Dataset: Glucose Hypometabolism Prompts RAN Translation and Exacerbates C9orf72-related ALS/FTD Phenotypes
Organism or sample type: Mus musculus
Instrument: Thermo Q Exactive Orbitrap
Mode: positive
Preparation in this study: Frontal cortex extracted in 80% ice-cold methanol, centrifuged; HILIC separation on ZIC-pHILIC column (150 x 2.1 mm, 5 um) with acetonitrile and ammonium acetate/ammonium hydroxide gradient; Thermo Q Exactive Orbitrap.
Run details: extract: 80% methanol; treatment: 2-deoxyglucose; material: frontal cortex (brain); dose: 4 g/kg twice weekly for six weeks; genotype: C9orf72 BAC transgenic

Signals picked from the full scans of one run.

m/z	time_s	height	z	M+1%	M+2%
188.164	221	4.0e4	-	-	-
230.247	223	4.2e4	-	-	-
127.086	224	2.5e5	1	6	-
178.158	224	1.7e5	1	14	-
147.076	224	1.5e5	-	-	-
154.097	224	6.9e4	-	-	-
134.071	224	5.1e4	-	-	-
322.909	224	3.3e4	-	-	-
141.102	225	3.9e5	1	7	-
170.092	227	8.1e4	-	-	-
212.102	227	5.8e4	-	-	-
200.127	227	3.0e4	-	-	-
129.065	228	5.3e4	-	-	-
243.046	228	5.3e4	-	-	-
148.096	229	3.1e5	-	-	-
180.073	229	3.6e4	-	-	-
147.091	229	3.5e4	-	-	-
127.131	232	5.3e4	-	-	-
100.039	233	4.3e4	-	-	-
202.216	235	5.8e4	-	-	-
226.019	237	1.5e5	-	-	-
266.210	239	4.3e5	-	-	-
248.001	239	8.7e4	-	-	-
192.137	239	5.8e4	-	-	-
140.081	242	8.3e4	-	-	-
125.107	242	7.5e4	-	-	-
183.073	242	7.3e4	-	-	-
118.122	243	1.5e5	-	-	-
143.081	243	1.3e5	-	-	-
267.213	243	7.6e4	-	-	-
209.200	243	3.0e4	-	-	-
246.242	244	3.2e4	-	-	-
256.132	248	7.1e4	-	-	-
170.080	250	9.1e4	-	-	-
157.169	250	4.8e4	-	-	-
168.945	250	3.0e4	-	-	-
136.112	251	1.5e5	1	10	-
120.055	251	1.3e5	-	-	-
188.143	251	3.8e4	-	-	-
164.143	252	3.1e5	1	12	-
253.198	252	3.9e4	-	-	-
86.023	252	3.4e4	-	-	-
102.066	254	1.4e5	-	-	-
358.205	255	4.6e4	-	-	-
215.053	255	3.1e4	-	-	-
252.195	256	2.3e5	-	-	-
149.070	258	1.1e5	-	-	-
174.148	258	1.1e5	-	-	-
217.154	259	3.3e4	-	-	-
252.108	262	1.3e5	-	-	-
216.133	263	4.5e4	-	-	-
178.122	265	2.8e5	1	12	-
328.210	265	2.6e5	1	20	-
162.127	265	7.0e4	-	-	-
198.127	266	3.0e4	-	-	-
150.054	267	4.6e5	1	9	-
130.153	267	6.1e4	-	-	-
238.115	267	3.4e4	-	-	-
130.164	269	9.7e4	-	-	-
122.060	269	4.3e4	-	-	-
167.078	270	9.0e4	-	-	-
145.097	271	1.6e5	-	-	-
128.070	271	1.5e5	-	-	-
241.090	271	8.2e4	-	-	-
116.070	273	3.1e5	1	5	-
219.108	273	4.0e4	-	-	-
176.143	274	3.8e4	-	-	-
99.055	275	6.0e4	-	-	-
131.156	275	5.1e4	-	-	-
271.111	277	4.6e4	-	-	-
130.086	278	4.3e5	-	-	-
179.994	278	3.0e4	-	-	-
118.122	279	3.0e5	1	8	-
162.075	279	1.0e5	-	-	-
215.053	279	7.2e4	-	-	-
266.138	279	3.9e4	-	-	-
145.071	281	2.6e5	1	6	-
134.081	281	7.6e4	-	-	-
244.153	281	7.1e4	-	-	-
177.098	281	4.0e4	-	-	-
248.169	282	1.6e5	-	-	-
235.150	282	7.6e4	-	-	-
264.158	282	4.4e4	-	-	-
194.153	283	3.3e5	1	14	-
116.081	283	6.7e4	-	-	-
250.179	283	6.0e4	-	-	-
308.205	283	6.0e4	-	-	-
186.127	283	4.7e4	-	-	-
208.127	283	3.8e4	-	-	-
285.166	283	3.5e4	-	-	-
155.154	283	3.1e4	-	-	-
447.212	285	1.5e5	1	19	-
297.082	285	8.2e4	-	-	-
262.980	285	3.5e4	-	-	-
253.141	285	3.1e4	-	-	-
116.045	285	3.1e4	-	-	-
155.070	286	4.4e5	1	8	-
204.994	286	7.3e4	-	-	-
199.096	286	6.6e4	-	-	-
146.081	286	3.3e4	-	-	-
338.179	286	3.1e4	-	-	-
129.054	286	3.0e4	-	-	-
201.138	287	1.9e5	-	-	-
284.163	287	1.4e5	-	-	-
279.080	287	6.9e4	-	-	-
406.186	287	5.1e4	-	-	-
280.174	287	4.1e4	-	-	-
446.216	287	3.8e4	-	-	-
102.033	287	3.4e4	-	-	-
293.169	288	3.5e5	1	13	-
240.101	288	3.0e5	1	15	-
314.179	288	1.0e5	-	-	-
232.169	288	1.0e5	-	-	-
111.044	288	9.7e4	-	-	-
112.112	288	7.8e4	-	-	-
230.124	288	6.1e4	-	-	-
252.129	288	5.9e4	-	-	-
252.132	288	5.2e4	-	-	-
217.097	288	3.8e4	-	-	-
263.153	288	3.6e4	-	-	-
174.185	290	7.1e4	-	-	-
208.132	290	4.6e4	-	-	-
83.058	290	4.2e4	-	-	-
278.139	290	4.0e4	-	-	-
283.102	290	3.4e4	-	-	-
266.174	290	3.0e4	-	-	-
222.004	291	8.5e4	-	-	-
151.061	291	5.8e4	-	-	-
247.095	291	3.8e4	-	-	-
210.112	292	1.2e5	-	-	-
187.107	292	9.6e4	-	-	-
170.092	294	1.1e5	-	-	-
152.070	294	7.9e4	-	-	-
377.144	294	6.2e4	-	-	-
170.117	294	5.1e4	-	-	-
182.190	294	4.1e4	-	-	-
200.106	294	3.8e4	-	-	-
170.128	294	3.4e4	-	-	-
162.008	294	3.1e4	-	-	-
215.113	296	3.4e4	-	-	-
135.055	296	3.2e4	-	-	-
83.063	298	5.5e4	-	-	-
250.142	298	3.3e4	-	-	-
176.139	298	3.1e4	-	-	-
164.106	299	2.1e5	1	8	-
111.091	299	9.6e4	-	-	-
154.122	299	6.7e4	-	-	-
193.133	299	5.8e4	-	-	-
180.044	299	4.6e4	-	-	-
203.154	299	4.5e4	-	-	-
148.111	299	3.4e4	-	-	-
192.114	299	3.1e4	-	-	-
199.038	300	7.3e4	-	-	-
269.120	300	6.0e4	-	-	-
190.122	300	5.4e4	-	-	-
152.143	300	5.1e4	-	-	-
214.098	300	3.0e4	-	-	-
372.076	301	2.7e5	1	11	-
212.113	301	2.0e5	-	-	-
140.001	301	1.1e5	-	-	-
143.117	301	9.5e4	-	-	-
371.079	301	7.9e4	-	-	-
203.138	301	7.3e4	-	-	-
136.050	301	7.2e4	-	-	-
152.081	301	6.9e4	-	-	-
119.089	301	5.4e4	-	-	-
184.111	301	4.8e4	-	-	-
494.016	301	4.8e4	-	-	-
182.153	301	3.4e4	-	-	-
200.164	303	1.3e5	-	-	-
218.211	303	1.2e5	-	-	-
188.127	303	9.2e4	-	-	-
390.086	303	8.5e4	-	-	-
136.054	303	7.4e4	-	-	-
186.112	303	6.0e4	-	-	-
225.167	303	5.3e4	-	-	-
168.138	303	4.4e4	-	-	-
211.180	303	4.2e4	-	-	-
208.990	303	4.2e4	-	-	-
128.081	303	4.1e4	-	-	-
190.107	303	4.0e4	-	-	-
144.138	304	4.0e5	1	12	-
122.547	304	7.3e4	-	-	-
116.143	304	4.6e4	-	-	-
294.099	305	4.6e5	-	-	-
124.112	305	1.6e5	-	-	-
119.034	305	8.1e4	-	-	-
461.178	305	6.8e4	-	-	-
329.004	305	4.8e4	-	-	-
138.127	305	4.5e4	-	-	-
268.071	306	1.7e5	-	-	-
170.153	306	6.9e4	-	-	-
174.112	306	5.4e4	-	-	-
136.053	306	4.4e4	-	-	-
160.133	307	1.1e5	-	-	-
227.074	307	1.1e5	-	-	-
144.174	307	9.8e4	-	-	-
158.128	307	9.4e4	-	-	-
160.169	307	5.9e4	-	-	-
211.125	307	5.5e4	-	-	-
